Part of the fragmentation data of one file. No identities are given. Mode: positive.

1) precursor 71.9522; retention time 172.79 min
peakList = {40.2110: 4, 42.0343: 69, 42.0711: 2, 44.0501: 44, 55.0540: 34, 55.1254: 3, 55.2545: 5, 55.3139: 3, 55.8344: 15, 55.9353: 100, 56.0494: 21, 57.0583: 47, 69.9873: 4, 71.9520: 97}

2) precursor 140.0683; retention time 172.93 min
peakList = {51.9410: 6, 54.9474: 100, 56.0478: 4, 57.9347: 12, 78.9831: 6, 80.9425: 3, 81.0545: 11, 81.9316: 2, 83.9293: 48, 84.9300: 5, 95.9742: 16, 96.0795: 20, 98.9347: 5, 121.9523: 18, 122.9502: 6, 125.0572: 6}

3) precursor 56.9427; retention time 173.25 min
peakList = {55.9080: 1, 55.9347: 100, 56.0493: 4, 56.9425: 30, 56.9652: 14}

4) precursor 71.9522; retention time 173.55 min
peakList = {42.0343: 22, 42.0627: 1, 44.0503: 11, 44.1874: 2, 55.9338: 3, 55.9577: 14, 55.9904: 1, 57.0586: 3, 71.9520: 100}

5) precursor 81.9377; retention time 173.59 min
peakList = {53.0383: 100, 54.0355: 53, 55.9340: 22, 67.0412: 79, 79.9417: 74, 79.9792: 3}

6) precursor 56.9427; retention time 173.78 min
peakList = {55.9347: 100, 56.9421: 21, 56.9654: 13}

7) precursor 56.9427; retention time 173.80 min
peakList = {41.0269: 10, 56.9413: 100}

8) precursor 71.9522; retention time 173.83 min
peakList = {42.0334: 52, 43.9523: 9, 44.0131: 18, 55.0538: 43, 55.9346: 11, 55.9578: 17, 57.0582: 74, 71.9520: 100}

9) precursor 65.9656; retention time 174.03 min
peakList = {56.9646: 12, 65.9654: 100}

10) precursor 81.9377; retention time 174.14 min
peakList = {54.0320: 52, 55.9350: 39, 67.9513: 100, 67.9967: 4, 80.0587: 25}

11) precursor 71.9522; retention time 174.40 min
peakList = {42.0347: 61, 44.0473: 3, 55.0540: 33, 55.9349: 76, 55.9580: 15, 56.0478: 7, 56.2677: 9, 57.0577: 94, 58.0672: 20, 71.9518: 100}

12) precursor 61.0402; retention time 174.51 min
peakList = {43.0176: 2, 43.0297: 11, 44.0136: 100, 44.0514: 4, 49.9866: 3, 61.0394: 10}

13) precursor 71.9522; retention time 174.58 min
peakList = {42.0343: 44, 42.0575: 2, 44.0489: 15, 53.9354: 2, 55.0538: 11, 55.9343: 30, 55.9561: 25, 56.0501: 20, 56.1315: 3, 57.0574: 22, 57.2269: 2, 57.3285: 1, 57.6502: 2, 71.9520: 100}

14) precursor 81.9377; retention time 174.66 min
peakList = {40.9864: 39, 41.0382: 63, 41.0484: 39, 41.0643: 5, 42.0329: 33, 50.9876: 32, 67.0429: 100, 79.9395: 37}

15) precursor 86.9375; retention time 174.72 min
peakList = {42.9668: 24, 53.9386: 37, 56.9424: 19, 57.0243: 4, 57.9343: 7, 58.0628: 5, 58.9609: 39, 69.0696: 41, 69.9331: 100, 69.9647: 2, 70.9393: 17, 71.9272: 22}

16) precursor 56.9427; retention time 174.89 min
peakList = {55.9348: 100, 56.9422: 26, 56.9649: 22}

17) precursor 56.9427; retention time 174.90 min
peakList = {55.9348: 100, 56.0489: 1, 56.9417: 26, 56.9658: 23}

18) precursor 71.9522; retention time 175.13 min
peakList = {42.0345: 25, 42.0597: 1, 44.0130: 4, 44.0484: 10, 55.0548: 9, 55.0841: 2, 55.9344: 16, 56.0502: 9, 58.0666: 15, 71.9530: 100}

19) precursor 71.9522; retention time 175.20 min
peakList = {42.0342: 21, 42.0604: 1, 43.9531: 6, 44.0486: 5, 55.2726: 5, 55.9347: 18, 55.9574: 15, 55.9848: 1, 55.9935: 1, 57.0568: 21, 71.9519: 100}

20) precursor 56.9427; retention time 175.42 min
peakList = {55.9348: 100, 55.9939: 1, 56.0493: 4, 56.9422: 38, 56.9652: 21, 57.0450: 2}

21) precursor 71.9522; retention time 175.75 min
peakList = {40.0457: 5, 40.0593: 5, 42.0334: 28, 42.3377: 6, 43.9517: 30, 44.0507: 87, 44.0720: 5, 55.0550: 22, 55.9351: 42, 55.9572: 3, 56.0506: 55, 57.0580: 100, 70.0636: 16, 71.9515: 74}

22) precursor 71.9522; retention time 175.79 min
peakList = {42.0338: 48, 42.1163: 7, 55.0550: 19, 55.9347: 78, 56.0900: 4, 57.0578: 19, 71.9514: 100}

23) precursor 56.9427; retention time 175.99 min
peakList = {55.9346: 100, 56.0489: 2, 56.9426: 28, 56.9651: 17}

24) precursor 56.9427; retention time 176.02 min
peakList = {42.0334: 10, 56.9421: 100}

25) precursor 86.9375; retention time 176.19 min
peakList = {41.0379: 14, 42.9668: 15, 44.0124: 10, 49.9643: 19, 53.9388: 5, 55.9331: 4, 69.9339: 100, 70.9423: 46}

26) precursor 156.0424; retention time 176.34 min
peakList = {53.9388: 56, 56.0508: 72, 67.9344: 90, 69.9376: 16, 82.9577: 15, 83.0717: 28, 112.0538: 23, 123.8862: 25, 124.9555: 85, 138.9495: 100, 138.9733: 12}

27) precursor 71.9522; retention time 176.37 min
peakList = {42.0340: 35, 55.0546: 15, 55.9345: 17, 55.9566: 3, 56.0488: 6, 56.9342: 1, 57.0582: 24, 71.9518: 100}

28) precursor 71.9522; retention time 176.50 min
peakList = {42.0350: 89, 42.0888: 11, 42.9855: 46, 43.9524: 6, 55.0546: 56, 55.9343: 85, 55.9571: 36, 56.0494: 29, 56.2861: 5, 57.0556: 26, 70.0683: 11, 71.9516: 100}

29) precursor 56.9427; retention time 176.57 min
peakList = {42.0335: 3, 56.9423: 100}

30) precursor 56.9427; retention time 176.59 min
peakList = {55.9347: 100, 56.0504: 1, 56.9425: 43, 56.9650: 17, 57.0688: 1}

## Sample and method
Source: Homo sapiens
Acquired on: 6545 Q-TOF LC/MS
Run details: dose: 20 uL injection
Data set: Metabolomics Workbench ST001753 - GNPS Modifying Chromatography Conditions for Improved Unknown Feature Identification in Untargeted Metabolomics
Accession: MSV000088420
